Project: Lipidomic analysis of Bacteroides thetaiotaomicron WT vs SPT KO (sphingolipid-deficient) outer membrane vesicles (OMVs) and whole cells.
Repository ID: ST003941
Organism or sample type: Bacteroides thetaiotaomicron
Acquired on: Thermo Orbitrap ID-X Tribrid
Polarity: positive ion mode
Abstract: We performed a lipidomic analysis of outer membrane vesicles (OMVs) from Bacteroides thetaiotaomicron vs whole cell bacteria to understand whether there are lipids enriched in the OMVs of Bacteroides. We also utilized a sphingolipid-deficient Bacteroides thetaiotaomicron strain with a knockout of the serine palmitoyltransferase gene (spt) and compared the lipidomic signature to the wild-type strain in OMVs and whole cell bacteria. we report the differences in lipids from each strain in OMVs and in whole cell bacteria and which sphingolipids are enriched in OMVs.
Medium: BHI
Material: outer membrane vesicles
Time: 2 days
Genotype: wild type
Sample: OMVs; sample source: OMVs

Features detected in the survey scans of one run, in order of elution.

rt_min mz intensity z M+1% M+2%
3.66 350.987 1.6e5 - - -
3.66 325.212 1.0e5 - - -
3.66 259.173 8.8e4 - - -
3.66 254.994 7.6e4 - - -
3.66 240.196 7.2e4 - - -
3.66 381.311 5.7e4 - - -
3.66 365.205 5.2e4 - - -
3.67 437.194 2.9e5 1 26 -
3.67 263.056 2.5e5 - - -
3.67 558.284 2.3e5 2 66 -
3.67 223.064 2.1e5 - - -
3.67 281.138 6.9e4 - - -
3.67 257.033 5.5e4 - - -
3.67 243.017 5.0e4 - - -
3.68 333.167 2.3e5 1 15 -
3.68 620.292 1.0e5 1 31 -
3.68 358.332 9.0e4 - - -
3.68 332.183 8.2e4 - - -
3.68 326.306 6.7e4 - - -
3.68 295.274 5.6e4 - - -
3.68 344.316 2.4e5 1 26 -
3.68 279.217 1.6e5 1 20 -
3.68 489.083 5.2e4 - - -
3.69 296.220 1.9e5 1 14 -
3.69 337.105 1.8e5 1 21 -
3.69 242.211 8.6e4 - - -
3.69 474.884 5.4e4 - - -
3.69 264.194 5.1e4 - - -
3.70 557.257 2.1e5 1 28 -
3.70 309.204 1.6e5 - - -
3.70 901.368 1.2e5 1 44 -
3.70 346.332 1.0e5 1 17 -
3.70 552.302 8.8e4 1 20 -
3.70 824.392 2.4e5 1 46 16
3.70 269.172 1.2e5 - - -
3.70 467.204 1.1e5 1 25 -
3.71 225.091 1.2e5 - - -
3.71 594.312 8.8e4 - - -
3.71 371.241 8.5e4 - - -
3.71 377.173 8.3e4 - - -
3.71 262.123 8.2e4 - - -
3.71 502.193 6.5e4 1 23 -
3.72 450.270 1.3e5 1 20 -
3.72 455.226 1.0e5 - - -
3.72 752.370 1.0e5 - - -
3.72 337.180 9.8e4 - - -
3.72 236.201 8.9e4 - - -
3.73 484.348 2.5e5 1 28 -
3.73 453.188 2.5e5 1 49 -
3.73 299.162 2.3e5 - - -
3.73 666.334 2.1e5 - - -
3.73 339.155 1.6e5 - - -
3.73 235.169 1.0e5 - - -
3.73 258.206 1.0e5 - - -
3.73 305.121 9.8e4 - - -
3.73 242.284 9.4e4 - - -
3.73 237.185 8.9e4 - - -
3.74 279.123 3.4e5 - - -
3.74 277.107 2.9e5 - - -
3.74 370.332 2.9e5 - - -
3.74 572.401 2.1e5 - - -
3.74 502.280 1.9e5 - - -
3.74 286.274 1.7e5 - - -
3.74 443.264 1.4e5 - - -
3.74 429.281 1.3e5 - - -
3.74 544.363 1.3e5 - - -
3.74 371.335 1.2e5 - - -
3.74 263.128 1.2e5 - - -
3.74 288.922 1.0e5 - - -
3.74 227.162 1.0e5 - - -
3.74 222.112 7.5e4 - - -
3.74 237.164 7.3e4 - - -
3.74 867.371 3.3e5 - - -
3.74 514.316 2.5e5 - - -
3.74 273.206 1.8e5 - - -
3.74 302.938 1.3e5 - - -
3.74 263.201 1.3e5 - - -
3.74 706.328 1.1e5 - - -
3.74 987.404 1.0e5 - - -
3.74 256.263 1.0e5 - - -
3.74 265.180 9.5e4 - - -
3.74 234.950 8.5e4 - - -
3.74 293.211 7.5e4 - - -
3.74 412.327 6.9e4 - - -
3.74 285.206 6.6e4 - - -
3.74 564.885 6.5e4 - - -
3.74 337.235 6.3e4 - - -
3.74 279.232 5.2e4 - - -
3.75 318.300 3.3e5 - - -
3.75 466.175 3.0e5 - - -
3.75 910.428 2.0e5 - - -
3.75 257.099 9.1e4 - - -
3.76 406.353 1.7e5 - - -
3.76 313.177 5.1e4 - - -
3.76 585.252 1.4e5 - - -
3.76 580.296 9.4e4 1 33 -
3.76 256.300 8.2e4 - - -
3.76 838.407 7.7e4 - - -
3.77 450.379 3.4e5 1 23 -
3.77 225.149 2.4e5 1 14 -
3.77 243.159 1.7e5 - - -
3.77 362.233 1.4e5 - - -
3.77 265.141 1.3e5 - - -
3.77 478.301 1.0e5 - - -
3.77 253.180 9.7e4 - - -
3.77 309.169 8.7e4 - - -
3.77 287.123 7.8e4 - - -
3.77 396.296 7.3e4 - - -
3.77 335.221 7.1e4 - - -
3.77 435.214 5.2e4 - - -
3.77 341.196 4.8e4 - - -
3.78 295.227 2.9e5 1 17 -
3.78 582.458 2.6e5 1 25 -
3.78 381.225 2.3e5 1 17 -
3.78 313.237 1.2e5 - - -
3.78 371.076 8.4e4 - - -
3.78 387.047 8.2e4 - - -
3.78 385.050 8.1e4 - - -
3.78 680.349 7.3e4 - - -
3.78 774.383 6.9e4 2 93 -
3.78 313.132 6.8e4 - - -
3.78 475.034 6.1e4 - - -
3.78 355.246 6.0e4 - - -
3.78 564.374 5.6e4 - - -
3.78 432.368 3.1e5 1 25 -
3.78 1068.486 2.4e5 1 56 19
3.78 543.260 2.1e5 2 64 -
3.78 626.484 1.7e5 1 36 -
3.78 670.510 1.2e5 - - -
3.78 483.220 1.0e5 - - -
3.78 534.747 8.9e4 2 52 -
3.78 766.386 6.8e4 - - -
3.78 368.301 6.8e4 - - -
3.78 608.401 6.7e4 - - -
3.78 652.427 5.9e4 - - -
3.78 294.204 5.7e4 - - -
3.78 433.046 5.7e4 - - -
3.78 359.243 5.4e4 - - -
3.78 421.202 5.1e4 - - -
3.78 272.222 4.8e4 - - -
3.79 254.212 2.4e5 - - -
3.79 296.220 1.5e5 - - -
3.79 377.173 6.0e4 - - -
3.80 276.196 1.9e5 1 17 -
3.80 996.465 1.7e5 1 46 -
3.80 285.290 7.5e4 - - -
3.80 455.166 7.1e4 - - -
3.80 346.311 6.6e4 - - -
3.80 521.164 5.9e4 - - -
3.80 271.274 5.7e4 - - -
3.80 310.235 3.4e5 1 22 -
3.80 332.316 3.3e5 - - -
3.80 596.437 3.0e5 1 35 -
3.80 316.285 2.6e5 - - -
3.80 422.348 2.3e5 1 16 -
3.80 362.327 2.2e5 - - -
3.80 388.342 2.0e5 1 23 -
3.80 846.442 1.9e5 - - -
3.80 562.359 1.6e5 1 28 22
3.80 518.332 1.2e5 - - -
3.80 694.365 1.1e5 - - -
3.80 435.236 8.8e4 - - -
3.80 443.207 7.1e4 - - -
3.80 316.953 6.5e4 - - -
3.80 792.365 6.1e4 - - -
3.80 434.928 5.6e4 - - -
3.80 497.272 5.3e4 - - -
3.81 466.374 2.9e5 1 26 -
3.81 256.227 2.2e5 - - -
3.81 656.400 1.7e5 - - -
3.81 700.427 1.7e5 - - -
3.81 640.463 1.7e5 1 21 -
3.81 606.385 1.5e5 1 28 -
3.81 278.209 1.3e5 - - -
3.81 357.225 1.2e5 - - -
3.81 612.374 1.1e5 - - -
3.81 650.411 1.0e5 - - -
3.81 290.269 9.3e4 - - -
3.81 306.204 8.1e4 - - -
3.81 684.489 6.1e4 - - -
3.81 474.306 5.2e4 - - -
3.81 432.896 4.9e4 - - -
3.82 598.453 2.6e5 - - -
3.82 744.453 1.6e5 - - -
3.82 832.506 1.3e5 - - -
3.82 630.442 1.2e5 1 35 -
3.82 628.184 1.2e5 - - -
3.82 694.437 8.9e4 - - -
3.82 924.443 7.8e4 - - -
3.82 620.365 6.8e4 - - -
3.82 633.139 6.2e4 - - -
3.82 921.561 6.1e4 - - -
3.82 354.337 5.4e4 - - -
3.82 506.296 1.7e5 - - -
3.82 642.479 1.6e5 1 31 -
3.82 542.390 1.1e5 1 40 -
3.82 577.765 1.1e5 2 70 -
3.82 1154.522 1.1e5 1 32 -
3.82 686.505 8.3e4 1 56 -
3.82 469.798 6.7e4 - - -
3.82 482.333 6.1e4 - - -
3.82 738.464 5.6e4 - - -
3.82 257.211 5.6e4 - - -
3.83 367.246 1.1e5 - - -
3.83 613.247 8.0e4 - - -
3.83 344.316 6.9e4 - - -
3.83 301.285 2.2e5 - - -
3.83 322.235 1.3e5 - - -
3.83 240.232 1.1e5 - - -
3.83 608.291 1.1e5 - - -
3.83 415.139 9.7e4 - - -
3.83 550.268 7.4e4 2 82 -
3.83 401.123 7.4e4 - - -
3.83 283.188 5.2e4 - - -
3.84 270.316 1.4e5 - - -
3.84 387.108 7.8e4 - - -
3.84 268.227 6.4e4 - - -
3.84 290.209 5.2e4 - - -
3.85 349.060 2.2e5 - - -
3.85 343.209 1.1e5 - - -
3.85 480.295 9.5e4 - - -
3.85 780.401 7.1e4 - - -
3.85 357.238 5.4e4 - - -
3.85 309.206 5.2e4 - - -
3.85 568.348 2.8e5 1 27 -
3.85 341.232 1.6e5 - - -
3.85 524.322 1.4e5 1 42 -
3.85 658.468 1.2e5 - - -
3.85 338.267 1.1e5 - - -
3.85 568.406 8.9e4 - - -
3.85 364.908 8.2e4 - - -
3.85 536.854 6.7e4 - - -
3.85 415.195 6.1e4 - - -
3.85 469.220 5.3e4 - - -
3.86 295.227 2.7e5 - - -
3.86 920.558 2.5e5 1 53 -
3.86 404.264 2.1e5 1 17 -
3.86 325.212 1.9e5 - - -
3.86 270.279 1.6e5 - - -
3.86 277.216 1.4e5 - - -
3.86 295.117 1.4e5 - - -
3.86 229.180 9.1e4 - - -
3.86 524.379 8.6e4 - - -
3.86 620.783 7.7e4 - - -
3.86 446.911 5.8e4 - - -
3.86 319.137 5.3e4 - - -
3.86 631.774 5.2e4 - - -
3.86 380.301 5.1e4 - - -
3.86 436.851 5.1e4 - - -
3.86 469.241 5.0e4 - - -
3.87 331.130 3.3e5 - - -
3.87 491.309 3.3e5 2 69 -
3.87 513.322 3.3e5 2 55 -
3.87 876.532 3.2e5 1 45 -
3.87 469.296 3.1e5 2 53 -
3.87 557.349 2.8e5 2 48 -
3.87 425.149 2.1e5 - - -
3.87 447.283 2.1e5 2 35 -
3.87 579.362 2.0e5 2 66 -
3.87 350.305 2.0e5 1 29 -
3.87 964.584 1.6e5 1 45 -
3.87 601.374 1.6e5 2 70 -
3.87 429.227 1.2e5 1 33 -
3.87 332.280 1.2e5 - - -
3.87 425.270 1.0e5 2 55 -
3.87 1008.610 9.0e4 1 66 -
3.87 623.388 8.7e4 2 76 -
3.87 488.899 7.4e4 - - -
3.87 708.380 6.6e4 - - -
3.87 265.180 6.4e4 - - -
3.87 324.236 2.0e5 1 24 -
3.87 593.286 1.5e5 2 64 -
3.87 258.279 8.9e4 - - -
3.87 437.176 8.9e4 - - -
3.87 415.189 6.6e4 - - -
3.87 454.852 6.4e4 - - -
3.87 839.057 6.4e4 - - -
3.87 490.338 6.3e4 - - -
3.87 660.489 6.1e4 - - -
3.87 437.179 6.0e4 - - -
3.88 508.385 1.7e5 1 23 -
3.88 438.876 1.5e5 - - -
3.88 470.841 1.4e5 - - -
3.88 324.913 1.4e5 - - -
3.88 270.206 1.2e5 - - -
3.88 361.154 7.8e4 - - -
3.88 867.074 7.5e4 - - -
3.88 534.364 7.4e4 - - -
3.88 528.856 7.0e4 - - -
3.88 526.359 6.7e4 - - -
3.88 499.164 5.9e4 - - -
3.89 447.915 3.3e5 - - -
3.89 880.754 3.0e5 1 17 -
3.89 449.912 2.8e5 - - -
3.89 888.743 2.3e5 1 20 38
3.89 445.918 1.6e5 - - -
3.89 468.844 1.5e5 - - -
3.89 342.300 1.2e5 - - -
3.89 451.909 1.2e5 - - -
3.89 374.363 1.2e5 1 22 -
3.89 460.859 9.2e4 - - -
3.89 208.953 8.9e4 - - -
3.89 578.390 8.2e4 - - -
3.89 622.416 7.9e4 - - -
3.89 395.363 7.7e4 - - -
3.89 878.758 7.6e4 - - -
3.89 466.847 6.5e4 - - -
3.89 210.950 6.0e4 - - -
3.89 514.841 6.0e4 - - -
3.89 241.216 1.3e5 - - -
3.89 432.867 6.6e4 - - -
3.89 666.443 5.0e4 - - -
3.90 376.306 3.2e5 1 20 -
3.90 534.291 1.4e5 1 24 -
3.90 234.162 6.2e4 - - -
3.91 257.175 1.4e5 1 19 -
3.91 539.246 1.4e5 1 30 -
3.91 338.267 1.0e5 - - -
3.91 225.149 5.0e4 - - -
3.91 365.290 3.1e5 1 21 10
3.91 268.264 2.8e5 1 17 -
3.91 378.322 2.6e5 1 25 -
3.91 296.222 1.8e5 1 20 -
3.91 636.305 1.7e5 2 60 -
3.91 688.485 8.6e4 1 40 -
3.91 279.157 6.3e4 - - -
3.91 300.326 6.2e4 - - -
3.91 238.217 5.2e4 - - -
3.92 600.432 8.8e4 1 39 -
3.92 732.511 7.7e4 1 54 -
3.92 287.201 6.4e4 - - -
3.93 391.165 2.2e5 1 20 -
3.93 313.120 1.0e5 - - -
3.93 324.251 4.9e4 - - -
3.93 443.183 8.9e4 1 32 -
3.93 600.294 6.9e4 2 57 -
3.93 465.165 6.9e4 - - -
3.93 308.220 6.3e4 - - -
3.93 285.206 4.9e4 - - -
3.94 336.251 1.0e5 - - -
3.94 289.177 9.3e4 - - -
3.94 227.248 8.6e4 - - -
3.95 277.180 3.1e5 1 18 -
3.95 291.195 2.4e5 1 12 -
3.95 271.227 1.5e5 - - -
3.95 492.280 1.1e5 1 35 -
3.95 594.161 9.0e4 1 34 -
3.95 423.258 8.7e4 - - -
3.95 251.248 7.5e4 - - -
3.95 497.236 7.1e4 - - -
3.95 395.241 1.0e5 - - -
3.95 369.261 6.5e4 - - -
3.95 344.316 4.9e4 - - -
3.96 367.246 1.4e5 1 19 -
3.96 679.323 1.4e5 2 77 -
3.97 314.305 2.6e5 1 25 -
3.97 214.918 1.0e5 - - -
3.97 386.864 9.1e4 - - -
3.97 341.094 8.5e4 - - -
3.97 297.204 8.4e4 - - -
3.97 326.305 8.0e4 - - -
3.97 366.285 5.6e4 - - -
3.97 414.895 1.5e5 - - -
3.97 305.220 1.3e5 - - -
3.97 259.165 1.3e5 - - -
3.97 284.295 1.2e5 - - -
3.97 406.896 1.2e5 - - -
3.97 293.209 1.1e5 - - -
3.97 643.313 9.5e4 - - -
3.97 335.125 8.3e4 - - -
3.97 420.912 7.7e4 - - -
3.97 474.884 7.4e4 - - -
3.97 392.881 6.9e4 - - -
3.97 269.211 6.5e4 - - -
3.97 496.898 6.3e4 - - -
3.97 718.531 6.1e4 - - -
3.97 550.870 5.5e4 - - -
3.97 428.852 5.4e4 - - -
3.97 377.125 5.4e4 - - -
3.97 716.479 5.1e4 - - -
3.97 556.406 4.9e4 - - -
3.98 407.183 1.9e5 - - -
3.98 313.077 7.5e4 - - -
3.98 390.157 5.9e4 - - -
3.98 476.307 5.4e4 - - -
3.98 253.214 5.3e4 - - -
3.98 395.135 5.2e4 - - -
3.98 298.082 5.0e4 - - -
3.99 297.083 1.8e5 - - -
3.99 297.046 1.5e5 - - -
3.99 405.159 1.3e5 - - -
3.99 722.342 1.2e5 2 68 -
3.99 281.051 1.1e5 - - -
3.99 257.033 1.0e5 - - -
3.99 241.038 7.2e4 - - -
3.99 224.063 6.9e4 - - -
3.99 299.062 6.6e4 - - -
3.99 265.214 6.1e4 - - -
3.99 243.017 6.1e4 - - -
3.99 271.048 5.8e4 - - -
